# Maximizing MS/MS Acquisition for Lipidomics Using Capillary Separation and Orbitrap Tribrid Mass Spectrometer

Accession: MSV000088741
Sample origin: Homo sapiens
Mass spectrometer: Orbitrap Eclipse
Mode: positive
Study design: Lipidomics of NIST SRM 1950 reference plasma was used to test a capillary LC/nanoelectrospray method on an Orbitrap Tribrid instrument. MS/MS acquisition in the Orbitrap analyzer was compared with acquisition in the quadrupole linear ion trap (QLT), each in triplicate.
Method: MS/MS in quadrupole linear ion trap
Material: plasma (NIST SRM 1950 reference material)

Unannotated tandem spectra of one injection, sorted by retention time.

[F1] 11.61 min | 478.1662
strong (>30%): 241.1030 372.0830 224.9791 302.1180 301.1080 148.9871 297.0940 102.1130 123.1281 202.1240

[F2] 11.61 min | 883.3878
strong (>30%): 437.1451
medium (5-30%): 499.4150 166.0600 469.3141 190.9980 239.1440 123.1480 84.0921 638.5880 613.2430

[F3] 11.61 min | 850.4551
strong (>30%): 119.0861 135.0910 315.0930 119.9971 768.6060 614.4810 438.0110 195.0530
medium (5-30%): 435.3190 437.3460

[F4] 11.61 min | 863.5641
strong (>30%): 437.1350 438.1771 439.1950
medium (5-30%): 216.1040 437.5300 499.4881 245.2410 451.2081 523.1690 691.8660

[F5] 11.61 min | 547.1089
strong (>30%): 133.0450 134.1010
medium (5-30%): 119.0781
weak (<5%): 530.2120 437.0510 285.2731 159.0741 116.1090 357.2881 340.3921

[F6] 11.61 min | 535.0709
strong (>30%): 61.9901
medium (5-30%): 439.7840 517.9290 301.0090 225.0531 239.1061 223.1481 221.0290 102.0661 240.9320

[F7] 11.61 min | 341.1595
strong (>30%): 177.0170 72.9280 90.9881 98.9521
medium (5-30%): 133.0490 325.0260 281.0830 123.0430 165.0080 323.2570

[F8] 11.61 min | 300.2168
strong (>30%): 300.2180 86.0500 123.1630 282.2090 57.0131
medium (5-30%): 102.1010 216.0741 81.0650 202.0690 143.0090

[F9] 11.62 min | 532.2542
strong (>30%): 119.0910 118.1411
medium (5-30%): 123.1200 202.1400 135.0840 515.1970 102.1050
weak (<5%): 115.9940 216.0170 74.0570

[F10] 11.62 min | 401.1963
strong (>30%): 119.0800 105.0580
medium (5-30%): 133.0010 122.9511 383.0390 383.3670 322.7560
weak (<5%): 146.9211 343.3030 341.0600

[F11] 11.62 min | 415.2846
strong (>30%): 119.0060 135.0820 133.1711
weak (<5%): 129.1220 147.0360 151.0600 70.0520

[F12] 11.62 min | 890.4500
strong (>30%): 119.0650 519.9660 671.9450 135.1241
medium (5-30%): 503.6981 753.4800 734.4350 743.4310 587.1591 742.6830

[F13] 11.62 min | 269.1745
strong (>30%): 99.0130 55.0311
medium (5-30%): 57.0080 81.0591 69.0500
weak (<5%): 97.0050 82.9800 95.0810 123.0830 109.0820

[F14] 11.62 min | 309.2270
strong (>30%): 239.0390 221.1380 225.0390
medium (5-30%): 91.0470 73.0200 57.0140 293.0001 121.0520 122.9770 95.0901

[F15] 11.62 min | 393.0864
strong (>30%): 336.9791
medium (5-30%): 83.0601 149.0711 57.0180
weak (<5%): 375.1630 150.0180 71.0440 175.0691 99.0120 163.0961

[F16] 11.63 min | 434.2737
strong (>30%): 119.0790 120.0940
medium (5-30%): 136.0980 121.0120 135.0161 137.0670 202.1350 68.9900 123.0820 335.1780

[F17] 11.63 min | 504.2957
strong (>30%): 437.2790 90.0670 88.1131
medium (5-30%): 119.1020 418.9990 72.9091 72.0320 487.2570 207.2120 300.8410

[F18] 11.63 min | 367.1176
strong (>30%): 203.0010 243.9990
medium (5-30%): 226.0690 123.0750 84.9500 58.9361 307.0000
weak (<5%): 202.0630 145.0991 56.9820

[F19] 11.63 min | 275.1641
strong (>30%): 105.0530 257.1950
medium (5-30%): 56.9190 215.1591 134.9541 197.0050 123.1550 121.1531 176.9751 94.9691

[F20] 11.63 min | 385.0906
strong (>30%): 225.0000 239.0950 221.1411
medium (5-30%): 298.9220 99.0510 226.9671 295.1511 73.0100 148.9751 166.9460

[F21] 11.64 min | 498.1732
strong (>30%): 452.1830
medium (5-30%): 451.1750 423.1190 123.0961 102.0980 202.1040 260.0300 184.0991
weak (<5%): 480.0320 421.0920

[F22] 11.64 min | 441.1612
strong (>30%): 119.1431
medium (5-30%): 99.1001 352.0410
weak (<5%): 120.1171 135.0230

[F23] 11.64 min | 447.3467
strong (>30%): 133.0141
medium (5-30%): 297.1631 119.0350 134.0771 279.0580 135.0820 120.0480 151.0470 128.9500
weak (<5%): 149.0080

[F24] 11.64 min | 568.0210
strong (>30%): 202.0380 532.9860 527.3231 123.0250 526.7350 284.1590 526.0380 83.9511
medium (5-30%): 285.1441 326.7480

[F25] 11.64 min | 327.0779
strong (>30%): 239.0040 221.0980 225.0660 98.9390
medium (5-30%): 123.0880 143.0271 91.0181 56.9961 170.9650 310.3121

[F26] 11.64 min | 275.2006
strong (>30%): 275.2020
medium (5-30%): 105.0611 219.0000 201.0870 147.1850 197.0611 257.1420 215.1950 164.9750 233.1371

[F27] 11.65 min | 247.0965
strong (>30%): 133.0370 109.0231 123.0270 56.9860 229.1440 68.9471 159.0391 191.0730 135.0570 121.0830

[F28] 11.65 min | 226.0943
strong (>30%): 55.0360 83.0581
medium (5-30%): 72.9981 209.1711
weak (<5%): 121.0390 56.9851 68.9621 97.0910 95.0700 109.0490

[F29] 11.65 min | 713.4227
strong (>30%): 437.1380 216.1240 713.4310 298.2000
medium (5-30%): 299.3480 281.3250 499.2040 242.1191 123.1080 437.5140

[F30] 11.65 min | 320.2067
strong (>30%): 98.9300 133.0690 303.2550 120.9980 148.9950 123.0550 171.0740
medium (5-30%): 94.9881 85.0691 97.0310

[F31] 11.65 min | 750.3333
strong (>30%): 438.3701 437.3481 335.3200 437.9491
medium (5-30%): 336.2020 631.9601 90.9940 118.9250 613.2500 732.1040

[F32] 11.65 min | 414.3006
strong (>30%): 133.0740 339.2720 119.1430 321.2850 215.2540 83.0301 123.1380 175.1440 85.0800 119.9840

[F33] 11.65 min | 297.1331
strong (>30%): 134.0571 133.0921
medium (5-30%): 228.0300 68.9960 226.9900
weak (<5%): 165.9270 164.9610 280.1570 81.0200 98.9540

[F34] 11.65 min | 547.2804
strong (>30%): 133.0360 134.0720
medium (5-30%): 119.0640
weak (<5%): 135.0410 498.3201 123.1540 530.1100 136.9701 512.3331 441.7761

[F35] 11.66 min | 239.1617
strong (>30%): 221.1060 91.0501 105.0490 123.1160 89.1190
medium (5-30%): 56.9271 72.9790 95.0770 109.0740 193.0161

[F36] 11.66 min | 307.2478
strong (>30%): 121.0300 58.9461
medium (5-30%): 289.1860 213.1690 271.0380 148.9890 56.9291 109.0830 83.0550 135.0950

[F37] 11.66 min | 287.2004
strong (>30%): 202.0721 201.0710
medium (5-30%): 99.0320 134.9850 68.9690 269.1211 136.1190 111.0770 109.0910 112.9840

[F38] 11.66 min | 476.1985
strong (>30%): 202.0591 372.1150 240.0580 239.1290 296.1270 149.0701 225.1310 227.0880 222.0000 298.1350

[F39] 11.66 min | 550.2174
strong (>30%): 241.0650 221.0950 240.0540 239.1411 222.0941 225.9540 223.0490 372.0480 296.0201 298.1610

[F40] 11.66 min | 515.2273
strong (>30%): 100.0930 119.1001
medium (5-30%): 101.0971 83.0240 120.0820
weak (<5%): 416.2080 135.1230

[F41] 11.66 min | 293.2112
strong (>30%): 101.0100
medium (5-30%): 123.0460 275.2281 149.0340 56.9330 202.1991 101.9560 219.1100 59.0201 144.9881

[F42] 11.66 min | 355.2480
strong (>30%): 285.0670 90.9260 72.9740
medium (5-30%): 190.9280 269.0310 56.9920 337.2961 123.1181 95.1040
weak (<5%): 267.1690

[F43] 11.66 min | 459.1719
strong (>30%): 119.0650 120.1200
medium (5-30%): 135.0020 416.1390 136.0961
weak (<5%): 133.0820 225.0380 167.0381 227.0210 297.0870

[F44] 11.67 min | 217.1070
strong (>30%): 95.0441 140.9081
medium (5-30%): 76.9721 105.0360
weak (<5%): 177.0280

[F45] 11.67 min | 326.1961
strong (>30%): 58.9980 56.9510 194.2330
medium (5-30%): 121.0800 164.9130 266.2591 308.1391 89.0330 85.0830 147.0720

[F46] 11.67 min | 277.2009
strong (>30%): 235.2101 133.0081 221.1110 171.1470 56.9090 164.9480 156.9500
medium (5-30%): 160.9581 203.0960 109.0591

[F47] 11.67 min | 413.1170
strong (>30%): 133.0670 119.0480
medium (5-30%): 135.0880 202.1030 129.0770 123.0720 80.9600 82.9071 121.0291 142.9990

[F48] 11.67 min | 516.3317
strong (>30%): 102.0440 299.0811 103.0630 483.2160 119.0930
medium (5-30%): 501.2160 415.0320 148.9410 166.9101 473.1850

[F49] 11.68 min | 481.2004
strong (>30%): 463.1541
medium (5-30%): 347.1510 328.9621 123.0940 463.7851
weak (<5%): 421.1020 423.2680 193.1630 383.1030 422.0890

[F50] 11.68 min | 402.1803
strong (>30%): 99.0321 226.0700 225.0500 296.1310 100.0630
medium (5-30%): 222.1100 240.0831 239.0170 221.0720 314.1840

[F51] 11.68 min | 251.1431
strong (>30%): 58.9471
medium (5-30%): 148.9800 98.9171 56.9561 233.0190 95.0560 177.0550 119.9841 109.0450 121.0590

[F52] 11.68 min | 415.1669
strong (>30%): 118.9410 135.0520
medium (5-30%): 133.1241
weak (<5%): 129.1250

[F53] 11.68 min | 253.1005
strong (>30%): 179.0410 197.0161 56.9881 99.0410 141.0621 109.0270 95.0340
medium (5-30%): 119.0630 123.1010 235.2700

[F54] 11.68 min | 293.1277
strong (>30%): 101.0670 293.1300 123.0380
medium (5-30%): 102.0870 275.0120 202.0591 148.8940 56.9480 95.1051 233.2321

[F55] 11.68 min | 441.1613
strong (>30%): 119.1311 120.1281
medium (5-30%): 335.0430 216.0401 99.0910 102.0610 123.0581 202.0630 284.7520 242.0130

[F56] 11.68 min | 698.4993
strong (>30%): 284.3051 239.1071 295.0880 224.9830 221.1450 299.0060 369.0691
medium (5-30%): 166.9680 148.9131 72.9690

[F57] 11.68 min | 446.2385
strong (>30%): 133.0441 119.0891
medium (5-30%): 148.9991 120.0850 135.0420 360.9490 99.0150 279.0600
weak (<5%): 167.0220 70.9930

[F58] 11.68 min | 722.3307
strong (>30%): 437.1740 438.1950
medium (5-30%): 385.3260 437.7310 670.2790
weak (<5%): 705.0990 493.3340 309.0851 191.1600 351.2470

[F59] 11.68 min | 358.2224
strong (>30%): 99.1210
medium (5-30%): 191.0851 269.1281 54.9400 225.1750
weak (<5%): 161.0800

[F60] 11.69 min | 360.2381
strong (>30%): 99.0481 163.0360 100.0800 142.1690
medium (5-30%): 101.0420 102.1000 115.0301 271.1210 192.1151 87.9461

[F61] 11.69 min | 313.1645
strong (>30%): 227.0600 240.0110 222.0350 221.1780 112.0870 226.0161 56.8931 239.0661 72.9240 91.0280

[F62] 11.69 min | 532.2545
strong (>30%): 239.0280 119.0510 221.0520 225.0470 298.9731
medium (5-30%): 149.0750 120.0430 102.1080 118.1310 167.0390

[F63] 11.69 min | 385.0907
strong (>30%): 227.0331 225.0440 241.1030 226.0950 72.9790 90.9601 239.1760 166.9970 149.0930 301.0520

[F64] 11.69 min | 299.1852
strong (>30%): 281.0740
medium (5-30%): 135.0710 133.0540 165.0311 56.9900 117.0140 82.9530 133.9740 54.9781 162.9890

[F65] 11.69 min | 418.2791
strong (>30%): 119.1230 120.1050
medium (5-30%): 121.0480
weak (<5%): 136.1000 122.0420 135.0810 105.0720 142.0920

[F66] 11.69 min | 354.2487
strong (>30%): 87.0350 59.0310 103.0110 188.9960
medium (5-30%): 174.9921 80.9930 253.0981 88.0331 99.0370 165.9391

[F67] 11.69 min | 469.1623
strong (>30%): 184.1670 370.2101
medium (5-30%): 142.0411 102.1140 133.0551 86.9620 452.1690 143.0241 330.2010 351.0390

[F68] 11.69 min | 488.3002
strong (>30%): 74.0511 119.1281
medium (5-30%): 135.0341 415.2721
weak (<5%): 281.1300 146.9561

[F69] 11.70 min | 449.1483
strong (>30%): 393.1220 337.0821
medium (5-30%): 133.0891 119.0250 133.9921 135.1010 298.0410 152.9860
weak (<5%): 297.0921 431.1180

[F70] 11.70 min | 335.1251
strong (>30%): 148.9880 121.0780 241.1090 84.9940
medium (5-30%): 317.1590 123.0360 202.1690 84.0601 81.0030 225.1031

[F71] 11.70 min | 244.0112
strong (>30%): 83.0790 54.9881
medium (5-30%): 72.9761 160.0330 84.8900 226.0311 102.1090 143.9960 102.9881 188.0940

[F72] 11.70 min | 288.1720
strong (>30%): 158.9910 116.0390 215.0650 57.0391 203.0270
medium (5-30%): 102.0570 73.0401 105.9620 270.2470 86.0820

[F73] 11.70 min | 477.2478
strong (>30%): 119.0690 370.1360 239.0530 300.0620 296.1130 240.1010 225.0691 222.0591 120.1111 225.8990

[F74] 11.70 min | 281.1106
strong (>30%): 135.1030 107.1121 69.0400
medium (5-30%): 56.9631 85.0580 60.9870 83.0570 111.0561 91.0210 119.0331

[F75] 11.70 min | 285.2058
strong (>30%): 144.0470 99.0490 85.0260 141.9890 56.9290 66.9751 143.1021 160.0081 87.9861 95.0620

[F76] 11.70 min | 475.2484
strong (>30%): 119.0461 59.9671
medium (5-30%): 120.0900 136.0200 134.9380 439.3580 123.0770 60.9580 416.2491
weak (<5%): 91.1200

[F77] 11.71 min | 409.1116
strong (>30%): 270.9890 229.0190
medium (5-30%): 352.9051 391.0080 165.1020 244.9070 57.0390 123.1471 120.9331 391.4040

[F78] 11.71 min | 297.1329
strong (>30%): 281.0600 133.0700
medium (5-30%): 135.0780 164.9750 134.0621 56.9830 54.9570 69.0160 117.0090 195.1480

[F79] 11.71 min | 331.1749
strong (>30%): 98.9881
medium (5-30%): 108.0610 228.9171 270.9810 313.3661 116.9780 56.9410 177.0481 312.9141 148.9330

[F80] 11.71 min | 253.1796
strong (>30%): 195.1241 109.1190 56.9551 151.1090
medium (5-30%): 139.0101 149.0771 167.1050 135.0831 136.9931 95.0700

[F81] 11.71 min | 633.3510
strong (>30%): 216.1280 419.1461 202.1730 533.4230 123.0740
medium (5-30%): 615.1780 526.2361 597.3920 81.1150 325.9341

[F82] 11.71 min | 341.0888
strong (>30%): 99.0270 73.0480 91.0580 176.9881
medium (5-30%): 325.1220 323.1730 54.8921 133.0800 165.0120 123.1260

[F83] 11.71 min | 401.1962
strong (>30%): 99.0080 225.0461 239.0390 295.0651
medium (5-30%): 221.1600 299.0800 313.1471 149.1140 167.0441 227.0930

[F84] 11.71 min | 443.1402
strong (>30%): 203.1080
medium (5-30%): 185.1280 71.0451 139.0441 56.9551
weak (<5%): 121.0930 239.0810 167.0960 222.0291 240.0790

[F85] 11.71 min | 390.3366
strong (>30%): 149.0771
medium (5-30%): 71.0120 56.9390 167.0060 202.0570
weak (<5%): 123.1281 143.1001 216.1050 284.7170 291.2461

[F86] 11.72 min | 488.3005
strong (>30%): 74.0240 120.1320
medium (5-30%): 135.0750 75.0220 136.0740
weak (<5%): 133.0480 416.2620 281.2320 129.0630 415.2710

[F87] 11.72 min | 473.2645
strong (>30%): 58.9870
medium (5-30%): 119.0881
weak (<5%): 133.0121 202.0900 123.0640 120.0041 455.2580 189.1271 429.0160 241.1110

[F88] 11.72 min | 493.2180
strong (>30%): 119.1430
medium (5-30%): 147.0301 135.0190 133.1110 68.9771 129.0400 134.0961 279.1750 195.8960 430.1570

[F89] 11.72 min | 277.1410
strong (>30%): 235.1710 221.0560 133.0840 56.9400 171.0831 165.0030
medium (5-30%): 159.0251 179.0761 161.0751 157.0361

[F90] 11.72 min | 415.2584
strong (>30%): 118.8930 135.0990
medium (5-30%): 133.1240
weak (<5%): 129.1220 147.0800

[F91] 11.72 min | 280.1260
strong (>30%): 149.9720 148.9420
medium (5-30%): 56.9731 101.0490 132.9200 58.0631 69.0900 262.2010 81.0110 129.0590

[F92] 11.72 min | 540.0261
strong (>30%): 126.0040 522.2670 325.8631 301.0140 302.9580 183.9860 438.0811 216.1960 405.9261 284.8410

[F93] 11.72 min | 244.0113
strong (>30%): 115.0530 69.0070 162.0210
medium (5-30%): 111.0601 83.0010 109.0750 54.9970 101.0810 204.1550 96.9120

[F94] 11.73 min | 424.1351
strong (>30%): 99.0300
medium (5-30%): 202.1630 102.0770 177.0611 352.0180 406.2890 54.9780 405.9501 145.0900 111.0420

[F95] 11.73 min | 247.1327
strong (>30%): 133.1100 95.1131 228.9481 107.0661 121.0011 109.0270 173.0861 200.9680 56.9200 147.1051

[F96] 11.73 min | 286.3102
strong (>30%): 201.1261
medium (5-30%): 135.0401 112.0110
weak (<5%): 172.9940 84.1000 69.0601 170.9561 143.1430 86.0951

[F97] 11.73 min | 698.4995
strong (>30%): 239.0300 225.0500 284.2881 295.1600 221.0540 296.1341 222.0150 240.0190 298.9131 285.1430

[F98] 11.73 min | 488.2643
strong (>30%): 74.0971 119.1131
medium (5-30%): 135.0040 415.2260
weak (<5%): 281.0400

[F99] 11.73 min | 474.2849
strong (>30%): 119.1291 60.0381
medium (5-30%): 135.0350 415.1990 58.9901 133.0470
weak (<5%): 281.0750 68.9860 147.0930

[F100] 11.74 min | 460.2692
strong (>30%): 119.1171 120.1280
medium (5-30%): 135.0590 136.0660 416.1350 297.0121 91.0600
weak (<5%): 239.1670 226.8550 225.0830

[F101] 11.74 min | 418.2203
strong (>30%): 119.0331 120.1090
medium (5-30%): 121.0760
weak (<5%): 122.0410 135.0501

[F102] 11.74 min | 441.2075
strong (>30%): 119.1070 119.9740
medium (5-30%): 99.0770 184.2170 122.9940 334.9620 102.0760 215.9790 202.0751 285.1690

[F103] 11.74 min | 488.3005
strong (>30%): 119.1121 74.0311
medium (5-30%): 120.0680 75.0751 76.1040 134.9980 99.0510 136.0011 102.0730 123.0870

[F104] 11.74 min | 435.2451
strong (>30%): 119.0640 120.0841 135.1140
medium (5-30%): 136.1081 121.0410 137.0801 335.3080 98.9810 69.0320 122.9930

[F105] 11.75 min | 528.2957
strong (>30%): 114.1011
medium (5-30%): 119.0690 528.3021
weak (<5%): 88.0290 134.9980 133.1121 89.0141

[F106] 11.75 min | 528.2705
strong (>30%): 114.0301 115.0620
medium (5-30%): 119.1040 123.1351 120.0260 135.0320 88.9890 469.5000 328.1801
weak (<5%): 132.9511

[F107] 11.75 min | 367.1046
strong (>30%): 202.9820
medium (5-30%): 243.9320 226.1130 58.9431 123.1160 307.2220 56.9710 164.8691 84.9150
weak (<5%): 303.3381

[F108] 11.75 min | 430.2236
strong (>30%): 133.0491 216.0540 134.0320 119.1111
medium (5-30%): 360.0170 135.0600 99.0211 279.1920 80.9831 159.0490

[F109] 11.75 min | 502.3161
strong (>30%): 88.0660
medium (5-30%): 89.1011 119.1311
weak (<5%): 120.0480 416.2090

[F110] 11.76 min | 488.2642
strong (>30%): 119.0770 74.0540
medium (5-30%): 120.1031 135.0791 75.0800 416.1510 136.1021
weak (<5%): 281.1680 415.2450 133.0610

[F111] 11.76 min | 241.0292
strong (>30%): 56.9641 69.0360 223.0760 83.0520 95.0500 185.1150 81.0800 121.0800 54.9720 109.0770

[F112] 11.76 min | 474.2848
strong (>30%): 119.0670 59.9240 120.1400
medium (5-30%): 135.1050 60.9970 133.0350 136.0840 416.2100
weak (<5%): 58.9921 123.1100

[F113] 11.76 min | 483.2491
strong (>30%): 69.0131
medium (5-30%): 119.1310 465.3170 184.1470 216.1941 135.0431 202.2200 123.0620 102.1250
weak (<5%): 80.9430

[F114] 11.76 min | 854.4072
strong (>30%): 439.2450 438.2740 119.1460 437.2010 440.1871
medium (5-30%): 133.0041 837.4160 237.1860 235.2990 437.8570

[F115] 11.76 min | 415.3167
strong (>30%): 119.0110 135.0910 133.1170
weak (<5%): 129.1320 91.9950 147.0031 151.0531

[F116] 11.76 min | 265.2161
strong (>30%): 149.0540 56.9361 117.0210 135.0921 145.0620 218.9530 187.0960 97.0040 123.0680 80.9131

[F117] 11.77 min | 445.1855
strong (>30%): 359.0470 203.0830
medium (5-30%): 204.0610 72.9751 149.0420 91.0311 167.0480 340.9810 185.1040 132.9830

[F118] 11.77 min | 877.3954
strong (>30%): 437.1671 463.1800
medium (5-30%): 859.2280 859.6561 725.3340 777.6340 559.4600 438.0020 388.9630 303.2410
